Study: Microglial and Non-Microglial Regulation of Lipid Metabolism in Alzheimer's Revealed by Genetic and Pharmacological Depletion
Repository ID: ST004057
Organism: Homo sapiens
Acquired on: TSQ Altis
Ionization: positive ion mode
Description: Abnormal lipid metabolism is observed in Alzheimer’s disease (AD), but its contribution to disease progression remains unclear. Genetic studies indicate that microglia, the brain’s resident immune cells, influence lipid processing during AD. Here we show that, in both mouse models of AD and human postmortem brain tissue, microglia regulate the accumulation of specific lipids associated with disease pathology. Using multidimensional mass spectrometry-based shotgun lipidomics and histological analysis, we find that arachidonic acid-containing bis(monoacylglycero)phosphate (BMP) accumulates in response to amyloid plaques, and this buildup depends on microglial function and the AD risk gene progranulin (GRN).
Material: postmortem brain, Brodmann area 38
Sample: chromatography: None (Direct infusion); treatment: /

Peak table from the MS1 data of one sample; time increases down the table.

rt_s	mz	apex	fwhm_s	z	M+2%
18	610.8	2.1e5	12	-	-
18	894.1	1.8e5	8	-	-
18	896.0	1.8e5	6	-	-
18	929.0	1.7e5	7	-	-
18	951.2	1.4e5	10	-	-
19	560.9	2.9e5	13	-	-
19	574.0	2.5e5	9	-	-
19	970.7	1.9e5	16	-	-
19	917.1	1.8e5	16	-	-
19	953.4	1.7e5	14	-	-
20	555.7	2.4e5	19	-	-
21	982.6	2.8e5	17	-	-
21	987.2	2.4e5	15	-	-
21	995.2	2.3e5	9	-	-
21	889.1	2.3e5	9	-	-
21	985.7	2.2e5	18	-	-
21	628.2	2.1e5	6	-	-
22	838.1	2.1e5	11	-	-
22	967.0	2.1e5	12	-	-
22	969.8	1.9e5	23	-	-
23	534.4	2.9e5	12	-	-
23	932.7	2.5e5	25	-	-
23	515.5	2.0e5	14	-	-
23	976.7	2.0e5	15	-	-
23	545.9	2.0e5	9	-	-
24	979.7	2.5e5	6	-	-
24	668.8	2.2e5	8	-	-
24	988.7	2.2e5	16	1	-
24	589.9	2.1e5	12	-	-
24	983.8	2.1e5	14	-	-
24	991.2	1.5e5	6	-	-
25	879.9	2.9e5	28	-	-
25	896.1	2.9e5	15	-	-
25	887.0	2.2e5	20	-	-
25	911.8	2.1e5	15	-	-
26	708.8	2.8e5	9	-	-
26	887.7	2.5e5	4	-	-
27	943.4	2.1e5	12	-	-
28	569.3	2.5e5	11	-	-
28	633.9	2.1e5	11	-	-
28	888.2	1.6e5	7	-	-
28	980.2	1.4e5	7	-	-
29	631.0	2.7e5	13	-	-
30	639.7	3.0e5	5	-	-
30	580.8	2.0e5	22	-	-
30	863.9	1.5e5	11	-	-
30	992.0	1.4e5	10	-	-
31	831.3	2.7e5	9	-	-
32	962.8	2.9e5	22	-	-
32	594.1	2.2e5	10	-	-
33	857.8	2.7e5	17	-	-
33	540.7	2.3e5	9	-	-
33	965.6	2.0e5	7	-	-
33	953.8	1.8e5	4	-	-
34	552.4	2.9e5	28	-	-
34	899.2	2.1e5	4	-	-
35	512.8	2.2e5	9	-	-
36	706.0	2.9e5	13	-	-
36	998.1	2.4e5	10	-	-
37	591.4	2.9e5	31	-	-
37	895.1	2.8e5	278	-	-
37	585.0	2.7e5	8	-	-
37	634.7	2.6e5	15	-	-
37	568.0	2.1e5	9	-	-
38	678.7	2.8e5	9	-	-
38	658.2	2.6e5	275	-	-
38	958.1	1.8e5	6	-	-
39	873.0	2.3e5	8	-	-
39	615.0	2.1e5	9	-	-
39	975.6	2.0e5	31	-	-
39	981.0	1.9e5	6	-	-
40	646.0	2.9e5	12	-	-
40	949.4	2.8e5	12	-	-
40	706.8	2.5e5	8	-	-
40	582.6	2.5e5	38	-	-
40	983.2	2.4e5	14	-	-
40	970.9	2.4e5	10	-	-
40	955.4	1.9e5	13	-	-
40	939.9	1.9e5	8	-	-
40	924.8	1.7e5	17	-	-
41	666.1	2.9e5	18	-	-
41	868.1	2.5e5	276	-	-
41	535.6	2.4e5	6	-	-
42	987.5	2.9e5	32	1	-
42	608.4	2.5e5	12	-	-
42	955.7	2.5e5	27	-	-
42	905.3	2.5e5	13	-	-
42	616.3	2.4e5	12	-	-
42	985.6	2.4e5	16	-	-
42	924.3	2.1e5	21	1	-
43	557.1	2.9e5	23	-	-
43	569.4	2.8e5	24	-	-
43	866.9	2.8e5	24	-	-
43	986.6	2.8e5	275	-	-
43	948.7	2.8e5	17	-	-
43	658.7	2.7e5	260	-	-
43	875.5	2.6e5	19	-	-
43	880.3	2.5e5	9	-	-
43	966.4	2.4e5	18	-	-
43	994.7	2.2e5	25	-	-
43	973.8	1.7e5	14	-	-
44	568.9	2.9e5	10	-	-
44	583.0	2.9e5	6	-	-
44	869.0	2.2e5	9	-	-
44	570.8	2.2e5	10	-	-
44	964.5	2.0e5	7	-	-
44	953.4	2.0e5	14	-	-
44	982.4	1.9e5	12	-	-
45	844.2	2.8e5	6	-	-
45	828.1	2.7e5	8	-	-
45	628.1	2.4e5	24	-	-
45	877.2	2.2e5	11	-	-
46	624.1	2.9e5	18	-	-
46	897.0	2.8e5	20	-	-
46	974.2	2.5e5	282	-	-
46	664.2	2.4e5	8	-	-
46	994.0	2.4e5	32	-	-
46	999.0	2.3e5	38	-	-
46	541.5	2.2e5	23	-	-
46	861.2	2.2e5	18	-	-
46	919.0	2.2e5	9	-	-
47	952.8	2.6e5	261	-	-
47	986.9	2.4e5	5	-	-
47	878.9	2.4e5	13	-	-
47	932.4	2.3e5	11	-	-
47	956.7	2.2e5	44	-	-
47	981.3	2.2e5	6	-	-
47	998.4	2.1e5	10	-	-
47	563.9	2.1e5	6	-	-
47	515.0	2.0e5	17	-	-
47	980.3	1.9e5	10	-	-
48	995.9	2.8e5	23	-	-
48	922.4	2.7e5	11	-	-
48	563.2	2.7e5	18	-	-
48	910.1	2.5e5	255	-	-
48	865.1	2.5e5	13	-	-
49	960.1	2.7e5	272	-	-
49	899.0	2.6e5	9	-	-
49	604.7	2.6e5	260	-	-
49	972.0	2.4e5	279	-	-
49	514.3	2.0e5	27	-	-
50	641.2	2.9e5	32	-	-
50	884.3	2.8e5	25	-	-
50	829.3	2.7e5	17	-	-
50	855.3	2.6e5	16	-	-
50	886.7	2.6e5	14	-	-
50	543.4	2.6e5	13	-	-
50	587.7	2.5e5	10	-	-
50	979.8	2.3e5	21	-	-
50	994.2	2.0e5	6	-	-
50	521.5	1.6e5	10	-	-
51	589.9	3.0e5	21	-	-
51	519.0	2.8e5	10	-	-
51	513.2	2.7e5	23	-	-
51	763.8	2.6e5	7	-	-
51	568.5	2.6e5	33	-	-
51	951.5	2.3e5	285	-	-
51	518.2	2.0e5	14	-	-
52	988.8	2.6e5	264	-	-
52	984.7	2.5e5	271	-	-
52	540.1	2.4e5	22	-	-
52	530.7	1.9e5	5	-	-
52	506.2	1.6e5	12	-	-
53	872.0	2.9e5	256	-	-
53	578.3	2.9e5	24	-	-
53	610.2	2.8e5	256	-	-
53	883.1	2.7e5	253	-	-
53	857.0	2.6e5	283	-	-
53	969.6	2.4e5	262	-	-
53	998.1	1.9e5	252	-	-
54	531.3	2.8e5	28	-	-
54	557.9	2.6e5	12	-	-
54	977.6	2.5e5	259	-	-
54	902.3	2.5e5	254	-	-
54	702.0	2.1e5	251	-	-
54	554.6	2.1e5	7	-	-
55	967.8	2.7e5	278	-	-
55	598.1	2.6e5	10	-	-
55	865.7	2.6e5	13	-	-
55	981.7	2.6e5	291	-	-
55	825.9	2.5e5	256	-	-
55	894.0	2.5e5	268	-	-
55	690.5	2.4e5	7	-	-
55	993.5	2.3e5	11	-	-
55	744.1	2.3e5	261	-	-
55	579.9	2.2e5	9	-	-
56	961.5	2.9e5	255	-	-
56	928.5	2.8e5	272	-	-
56	911.5	2.7e5	279	-	-
56	985.2	2.5e5	260	-	-
56	965.5	2.4e5	6	-	-
56	989.7	2.3e5	272	-	-
56	988.0	2.2e5	268	-	-
56	699.8	2.2e5	249	-	-
56	540.8	2.1e5	9	-	-
57	644.3	2.8e5	247	-	-
57	893.0	2.7e5	257	-	-
57	914.4	2.4e5	251	-	-
57	971.0	2.2e5	258	-	-
58	985.9	2.4e5	260	-	-
